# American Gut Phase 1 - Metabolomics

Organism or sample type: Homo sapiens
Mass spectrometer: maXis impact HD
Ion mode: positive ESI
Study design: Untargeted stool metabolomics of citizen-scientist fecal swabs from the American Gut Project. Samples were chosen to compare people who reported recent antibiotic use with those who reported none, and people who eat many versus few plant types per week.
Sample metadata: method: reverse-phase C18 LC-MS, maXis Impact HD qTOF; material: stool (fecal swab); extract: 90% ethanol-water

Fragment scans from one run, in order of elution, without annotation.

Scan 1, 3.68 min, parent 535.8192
(133.085 1000) / (89.059 830) / (177.112 578) / (527.305 567) / (535.816 470) / (524.830 440) / (184.076 400) / (525.334 381) / (527.808 269) / (254.144 252) / (221.139 250) / (210.119 233) / (188.101 205) / (533.343 169) / (232.131 167) / (199.125 150) / (516.314 148) / (144.077 134) / (528.310 127) / (533.841 124) / (243.154 117) / (166.090 113) / (134.089 105) / (276.156 104) / (265.167 97) / (183.093 91) / (87.042 72) / (155.097 72) / (298.168 72) / (175.096 66) / (309.188 65) / (185.079 64) / (358.142 63) / (505.290 59)

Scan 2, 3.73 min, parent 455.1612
(184.097 1000) / (407.158 554) / (86.059 344) / (128.106 276) / (156.100 255) / (389.150 186) / (409.161 171) / (348.125 150) / (185.097 110) / (408.159 107) / (330.109 101) / (129.089 95) / (173.098 88) / (125.058 75) / (437.142 74) / (231.170 70) / (453.196 68) / (152.068 60) / (193.138 60) / (390.144 59) / (293.089 56) / (124.079 54) / (350.110 54) / (380.167 54) / (435.188 50) / (133.087 49) / (103.074 47) / (446.290 45) / (87.061 44) / (176.071 43) / (391.141 41) / (419.155 41) / (147.100 40) / (177.114 40) / (161.043 39) / (455.166 39)

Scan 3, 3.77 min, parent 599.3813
(133.085 1000) / (89.059 889) / (590.868 753) / (599.381 658) / (591.369 448) / (593.345 404) / (177.112 397) / (593.849 216) / (221.139 191) / (591.871 181) / (188.104 149) / (166.091 131) / (124.081 90) / (295.690 89) / (210.118 89) / (232.129 83) / (582.350 81) / (87.044 78) / (146.094 76) / (102.067 76) / (317.703 74) / (298.168 70) / (144.076 69) / (243.154 67) / (309.191 57) / (252.164 56) / (592.376 56) / (134.088 55) / (265.165 54) / (276.157 54) / (155.099 53) / (80.056 51) / (131.069 50) / (117.089 48)

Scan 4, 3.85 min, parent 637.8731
(133.085 1000) / (89.059 812) / (177.111 512) / (634.893 322) / (221.139 294) / (265.165 206) / (243.151 166) / (635.398 135) / (87.043 127) / (134.088 115) / (155.099 115) / (166.089 112) / (232.128 104) / (254.143 104) / (117.089 99) / (210.115 92) / (199.128 88) / (635.899 86) / (144.078 84) / (637.876 84) / (90.061 82) / (276.158 81) / (626.384 80) / (353.219 72) / (188.103 69) / (175.098 66) / (178.116 65) / (626.878 65) / (309.186 62) / (80.054 54) / (287.181 54) / (230.153 54) / (219.124 46) / (131.070 43) / (397.241 43) / (208.132 41)

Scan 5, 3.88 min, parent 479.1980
(479.197 1000) / (180.138 599) / (431.197 166) / (138.128 83) / (181.140 77) / (389.182 69) / (220.974 68) / (476.263 60) / (359.171 47) / (202.960 45) / (437.187 44) / (432.198 43) / (349.092 41) / (433.194 38) / (251.124 36) / (477.210 35) / (461.191 33) / (401.211 32) / (459.216 31) / (133.085 30) / (459.283 29) / (331.079 29) / (84.080 28) / (311.196 28) / (435.226 28) / (391.184 26) / (329.168 25) / (122.096 24) / (476.214 22) / (460.230 21) / (139.131 20) / (294.125 19) / (300.201 19) / (361.172 19) / (189.069 18) / (440.212 18)

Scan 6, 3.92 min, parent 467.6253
(89.059 1000) / (133.085 920) / (177.112 809) / (102.068 322) / (124.080 241) / (221.136 235) / (199.124 223) / (155.099 186) / (80.054 172) / (166.090 157) / (146.095 145) / (87.043 135) / (188.104 102) / (144.077 97) / (265.166 95) / (243.153 85) / (134.089 80) / (143.105 76) / (175.095 74) / (164.106 70) / (168.107 68) / (131.069 54) / (178.117 50) / (232.130 50) / (127.112 48) / (111.116 44) / (451.218 42) / (283.175 40) / (117.090 37) / (309.188 37) / (107.072 33) / (353.236 33) / (90.063 33) / (142.092 30) / (210.116 30) / (219.123 30)

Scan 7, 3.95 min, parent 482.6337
(133.085 1000) / (89.059 858) / (177.112 655) / (221.139 261) / (155.100 218) / (124.081 204) / (199.126 201) / (102.067 200) / (80.054 167) / (146.094 157) / (166.091 156) / (87.043 140) / (243.153 104) / (144.078 101) / (134.088 84) / (210.115 79) / (265.165 74) / (131.072 55) / (254.143 54) / (178.117 53) / (175.098 51) / (111.075 48) / (188.105 46) / (90.063 34) / (164.106 34) / (168.107 33) / (232.128 32) / (309.199 32) / (117.091 32) / (161.117 30) / (283.173 25) / (349.182 24) / (257.819 24) / (190.119 23) / (271.175 23)

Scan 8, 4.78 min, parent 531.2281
(396.195 1000) / (531.227 992) / (250.104 443) / (276.119 323) / (422.179 311) / (397.203 297) / (354.150 269) / (124.081 225) / (251.106 174) / (133.086 170) / (423.175 155) / (89.059 141) / (155.097 116) / (177.113 114) / (238.104 100) / (253.089 90) / (336.140 90) / (80.054 83) / (190.121 78) / (337.139 74) / (146.091 68) / (355.154 65) / (274.104 56) / (424.179 56) / (250.073 54) / (255.099 54) / (398.194 53) / (102.069 50) / (306.132 48) / (237.095 47) / (459.276 47) / (528.362 44) / (376.293 42) / (362.130 42) / (248.086 40) / (84.084 39)

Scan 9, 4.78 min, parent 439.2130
(439.210 1000) / (421.196 275) / (437.230 218) / (197.130 195) / (171.083 190) / (185.095 157) / (81.033 155) / (227.103 147) / (95.047 135) / (375.204 127) / (257.086 120) / (422.201 120) / (146.097 117) / (245.119 117) / (357.192 117) / (267.099 112) / (330.176 112) / (345.165 112) / (135.089 110) / (159.121 110) / (394.214 105) / (351.214 102) / (403.174 102) / (248.124 100) / (265.090 100) / (381.237 100) / (400.196 100) / (145.064 97) / (222.140 97) / (129.067 95) / (192.091 95) / (223.118 95) / (393.220 95) / (194.114 93) / (262.119 93) / (390.217 93)

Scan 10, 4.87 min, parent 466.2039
(466.204 1000) / (428.287 280) / (445.292 235) / (427.287 228) / (362.157 211) / (276.080 126) / (214.124 119) / (149.133 104) / (161.129 102) / (289.149 102) / (437.352 102) / (130.086 95) / (197.106 95) / (211.157 93) / (288.138 88) / (407.211 88) / (439.137 86) / (464.298 86) / (221.145 83) / (121.105 81) / (290.138 81) / (393.176 81) / (432.324 81) / (429.299 78) / (154.138 76) / (171.088 76) / (263.210 76) / (447.279 76) / (191.109 71) / (213.171 71) / (231.217 71) / (256.203 71) / (422.205 71) / (463.297 71) / (143.086 69) / (175.134 69)

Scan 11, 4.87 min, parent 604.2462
(466.203 1000) / (89.059 506) / (133.084 351) / (177.112 349) / (146.094 271) / (467.206 203) / (124.081 199) / (102.067 186) / (221.138 171) / (80.054 139) / (87.043 115) / (155.100 99) / (144.078 94) / (199.127 92) / (243.152 86) / (168.106 80) / (210.115 79) / (117.090 65) / (468.211 64) / (164.103 59) / (175.092 59) / (90.062 58) / (276.083 54) / (265.163 50) / (362.158 45) / (134.087 41) / (306.129 41) / (131.069 40) / (264.079 36) / (113.059 35) / (234.127 35) / (222.798 33) / (188.107 33) / (516.278 32) / (279.843 32) / (250.117 31)

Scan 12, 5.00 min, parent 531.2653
(396.234 1000) / (531.260 636) / (250.102 432) / (292.148 239) / (397.237 170) / (133.085 135) / (318.163 128) / (124.084 94) / (276.116 82) / (89.060 81) / (378.224 80) / (528.341 80) / (337.190 79) / (422.208 79) / (102.069 68) / (155.099 68) / (336.175 63) / (251.102 61) / (312.355 58) / (293.144 56) / (287.184 50) / (192.950 47) / (146.099 46) / (252.108 46) / (275.114 45) / (426.267 45) / (264.116 44) / (319.186 44) / (360.218 44) / (177.111 43) / (186.126 43) / (306.131 43) / (386.160 43) / (528.303 43) / (529.258 43) / (528.229 42)

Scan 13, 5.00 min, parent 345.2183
(345.219 1000) / (285.199 424) / (170.060 139) / (284.206 130) / (286.204 127) / (187.088 119) / (184.076 101) / (146.054 99) / (299.213 95) / (328.197 81) / (86.031 79) / (171.062 79) / (123.118 73) / (239.193 72) / (219.077 70) / (183.070 68) / (243.105 68) / (107.123 66) / (172.039 66) / (219.103 66) / (275.132 66) / (161.071 64) / (111.114 59) / (205.062 57) / (123.052 55) / (201.095 53) / (307.133 53) / (275.189 51) / (320.922 51) / (198.091 50) / (206.065 50) / (220.076 50) / (268.162 50) / (148.066 48) / (259.114 48) / (310.014 48)

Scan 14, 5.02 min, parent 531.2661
(531.269 1000) / (250.104 542) / (396.231 514) / (133.084 335) / (177.111 304) / (89.058 301) / (292.151 263) / (287.141 229) / (80.054 219) / (336.180 213) / (146.096 194) / (238.113 160) / (318.173 160) / (362.148 160) / (529.306 154) / (409.284 151) / (217.064 147) / (355.194 138) / (115.058 135) / (529.209 135) / (199.129 132) / (360.213 125) / (87.041 122) / (108.050 122) / (306.129 122) / (333.681 122) / (97.062 119) / (194.860 119) / (124.079 116) / (221.139 116) / (277.115 116) / (164.100 113) / (165.095 113) / (243.144 113) / (78.059 110) / (147.107 110)

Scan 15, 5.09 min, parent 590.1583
(590.163 1000) / (89.058 674) / (133.087 411) / (472.132 388) / (124.081 303) / (221.137 247) / (102.067 238) / (531.150 220) / (250.104 175) / (190.123 130) / (177.110 127) / (585.860 109) / (146.095 106) / (87.042 104) / (299.138 104) / (587.308 104) / (532.325 101) / (587.394 101) / (303.671 97) / (440.182 90) / (266.092 88) / (418.327 86) / (470.234 86) / (83.049 85) / (532.141 85) / (554.335 85) / (373.205 83) / (131.068 76) / (208.177 74) / (293.127 74) / (265.160 72) / (113.020 71) / (197.074 71) / (456.226 71) / (475.193 69) / (588.150 69)

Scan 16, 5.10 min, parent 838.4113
(838.407 1000) / (423.361 811) / (87.043 730) / (133.086 642) / (498.255 568) / (628.331 548) / (162.055 466) / (86.096 432) / (89.057 385) / (836.325 378) / (511.382 372) / (549.351 358) / (466.215 352) / (221.139 345) / (774.416 331) / (445.187 311) / (134.060 304) / (177.111 304) / (397.247 297) / (645.554 290) / (80.054 284) / (200.110 284) / (357.144 284) / (581.375 284) / (639.324 284) / (585.280 277) / (715.711 277) / (425.374 270) / (567.301 270) / (708.673 270) / (188.070 264) / (657.328 264) / (111.078 257) / (125.107 250) / (175.144 250) / (180.105 250)

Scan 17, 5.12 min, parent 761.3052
(475.170 1000) / (299.137 792) / (177.114 295) / (241.131 281) / (133.086 227) / (300.139 208) / (168.103 174) / (476.168 165) / (146.095 140) / (271.150 133) / (221.135 128) / (124.082 118) / (89.057 114) / (102.069 107) / (117.090 99) / (301.157 94) / (277.089 92) / (131.071 90) / (155.098 83) / (113.057 80) / (272.143 80) / (206.138 77) / (694.298 77) / (302.688 73) / (583.257 73) / (165.092 72) / (252.091 72) / (740.280 72) / (80.054 70) / (239.120 70) / (145.090 66) / (174.031 66) / (338.854 66) / (332.135 65) / (429.194 63) / (197.112 61)

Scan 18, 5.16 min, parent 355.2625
(355.266 1000) / (338.259 130) / (337.254 123) / (260.172 86) / (213.171 84) / (177.129 79) / (161.093 77) / (215.184 76) / (281.140 74) / (225.168 62) / (135.113 61) / (185.133 59) / (237.165 59) / (163.149 57) / (81.069 56) / (301.216 56) / (258.145 54) / (121.103 52) / (159.121 52) / (210.142 52) / (209.116 51) / (151.107 49) / (255.214 49) / (331.293 49) / (217.164 47) / (310.276 47) / (95.086 45) / (189.125 45) / (221.130 45) / (337.113 45) / (131.074 44) / (143.088 44) / (286.131 44) / (150.137 42) / (299.141 42) / (107.085 40)

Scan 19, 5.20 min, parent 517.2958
(262.250 1000) / (499.284 549) / (495.262 297) / (500.291 196) / (280.271 193) / (263.253 163) / (135.066 150) / (250.256 150) / (86.093 147) / (469.267 137) / (252.186 134) / (345.157 134) / (514.237 134) / (447.250 127) / (199.110 124) / (177.114 121) / (174.019 118) / (83.087 114) / (229.057 114) / (281.174 111) / (212.124 108) / (265.164 108) / (397.261 108) / (460.317 108) / (402.022 105) / (431.237 105) / (174.037 101) / (358.116 101) / (425.477 101) / (205.061 98) / (330.208 98) / (462.886 98) / (124.083 95) / (175.110 95) / (257.189 95) / (417.345 95)

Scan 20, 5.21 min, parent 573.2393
(573.243 1000) / (308.146 739) / (438.204 377) / (292.077 295) / (306.128 237) / (294.132 185) / (250.102 177) / (155.101 169) / (80.056 167) / (278.133 156) / (133.085 154) / (124.080 153) / (437.197 148) / (89.060 123) / (439.207 122) / (456.221 122) / (166.089 102) / (436.191 102) / (131.068 99) / (168.102 93) / (441.267 93) / (309.145 89) / (559.670 88) / (571.495 84) / (292.104 83) / (177.112 81) / (207.058 78) / (513.173 78) / (221.118 76) / (280.081 76) / (431.249 76) / (498.733 76) / (436.141 73) / (453.941 73) / (166.011 71) / (357.722 70)

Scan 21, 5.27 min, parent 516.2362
(380.202 1000) / (338.155 440) / (516.237 349) / (381.207 321) / (406.181 316) / (238.102 250) / (320.146 145) / (262.251 141) / (339.159 132) / (250.105 124) / (346.124 122) / (407.182 99) / (264.082 84) / (499.286 78) / (276.117 71) / (382.205 65) / (306.127 57) / (250.254 54) / (469.280 54) / (364.135 52) / (251.110 51) / (513.220 50) / (481.275 47) / (264.118 45) / (280.266 45) / (237.096 45) / (279.140 43) / (500.294 41) / (292.152 40) / (221.076 35) / (362.195 35) / (133.086 33) / (278.133 32) / (263.254 29) / (340.161 27) / (307.140 24)

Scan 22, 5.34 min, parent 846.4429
(119.084 1000) / (437.187 854) / (415.213 597) / (146.094 273) / (432.236 250) / (466.205 243) / (135.080 227) / (199.124 227) / (844.296 213) / (89.057 203) / (287.140 203) / (416.216 197) / (166.091 177) / (175.098 177) / (281.135 173) / (367.247 173) / (529.215 167) / (415.137 163) / (438.196 157) / (124.081 150) / (357.132 150) / (758.210 150) / (544.755 147) / (768.994 140) / (217.273 137) / (243.153 137) / (433.231 133) / (589.264 130) / (229.959 127) / (393.866 127) / (395.224 127) / (790.480 127) / (216.109 123) / (377.159 120) / (580.641 120) / (218.098 117)

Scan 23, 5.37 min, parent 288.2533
(106.085 1000) / (288.250 712) / (227.198 344) / (88.075 275) / (124.082 91) / (204.998 91) / (228.204 85) / (266.157 85) / (270.239 80) / (263.149 72) / (84.077 69) / (271.172 69) / (189.052 64) / (212.853 59) / (226.215 59) / (236.117 59)

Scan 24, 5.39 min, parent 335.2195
(335.221 1000) / (333.182 74) / (80.057 60) / (163.113 60) / (153.094 58) / (216.775 58) / (201.100 55) / (243.193 51) / (255.116 51) / (272.074 51) / (86.085 46) / (193.123 46) / (125.020 41) / (110.098 39) / (212.104 39) / (95.084 37) / (294.238 37) / (308.942 35) / (150.090 34) / (267.090 34) / (275.162 30)

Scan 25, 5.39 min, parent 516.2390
(396.200 1000) / (354.152 423) / (516.234 348) / (422.178 288) / (397.197 226) / (254.100 189) / (353.142 113) / (253.088 112) / (308.145 86) / (423.176 86) / (362.118 80) / (266.096 75) / (398.206 74) / (267.098 62) / (336.143 61) / (356.151 60) / (280.082 56) / (355.146 53) / (255.107 49) / (322.128 49) / (101.059 48) / (379.188 45) / (166.093 43) / (145.098 36) / (124.117 34) / (262.111 33) / (324.170 31) / (337.110 31) / (129.869 30) / (189.068 29) / (231.107 28) / (235.061 28) / (292.078 28) / (339.162 28) / (121.103 28) / (130.063 28)

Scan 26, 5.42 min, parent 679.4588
(679.462 1000) / (133.087 156) / (146.093 76) / (89.056 57) / (117.090 44) / (102.066 41) / (166.087 40) / (87.043 40) / (550.316 36) / (210.115 30) / (177.111 28) / (118.867 27) / (234.145 27) / (300.144 27) / (361.919 27) / (154.903 25) / (217.029 25) / (299.906 25) / (124.078 24) / (392.235 23) / (185.084 23) / (319.152 23) / (341.203 23) / (459.095 23) / (463.271 23) / (168.108 22) / (86.068 22) / (113.059 22) / (276.142 22) / (431.852 22) / (144.077 21) / (191.111 21) / (316.189 21) / (316.712 21) / (129.072 20) / (274.109 20)

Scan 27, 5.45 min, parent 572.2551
(463.203 1000) / (89.060 525) / (437.221 484) / (87.043 307) / (464.195 288) / (133.087 251) / (158.080 240) / (276.124 226) / (438.218 223) / (440.225 223) / (320.147 195) / (175.146 170) / (439.221 163) / (201.114 142) / (292.149 142) / (146.098 135) / (159.082 121) / (431.238 121) / (556.286 121) / (186.119 109) / (569.384 109) / (306.128 107) / (124.080 105) / (283.177 105) / (533.377 105) / (137.104 100) / (313.277 100) / (177.115 95) / (416.748 95) / (395.171 93) / (250.102 91) / (440.733 91) / (221.128 88) / (358.288 88) / (570.294 86) / (265.160 84)

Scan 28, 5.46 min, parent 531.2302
(396.197 1000) / (531.228 793) / (250.102 372) / (422.171 335) / (397.198 273) / (336.141 179) / (354.157 167) / (306.124 91) / (276.118 85) / (119.086 73) / (276.079 73) / (423.184 72) / (142.031 70) / (356.154 67) / (529.363 67) / (316.147 65) / (238.098 64) / (355.156 64) / (489.181 64) / (117.093 61) / (301.153 61) / (318.161 61) / (213.010 60) / (252.121 60) / (245.070 56) / (337.141 54) / (177.133 52) / (277.120 52) / (291.115 51) / (396.134 51) / (249.091 50) / (344.107 50) / (237.097 47) / (297.122 47) / (364.249 47) / (296.090 46)

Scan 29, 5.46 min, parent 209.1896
(209.191 1000) / (81.068 192) / (109.102 163) / (83.088 111) / (191.174 108) / (127.117 105) / (97.100 76) / (147.011 73) / (192.180 73) / (111.118 70) / (143.996 67) / (95.082 64) / (107.086 64) / (149.134 64) / (152.055 55) / (166.112 55) / (135.115 52)

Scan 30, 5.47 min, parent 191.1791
(191.182 1000) / (149.132 159) / (121.101 122) / (123.972 88) / (93.073 83) / (135.114 81) / (95.086 78) / (98.953 73) / (187.063 54) / (81.068 51) / (163.144 51)
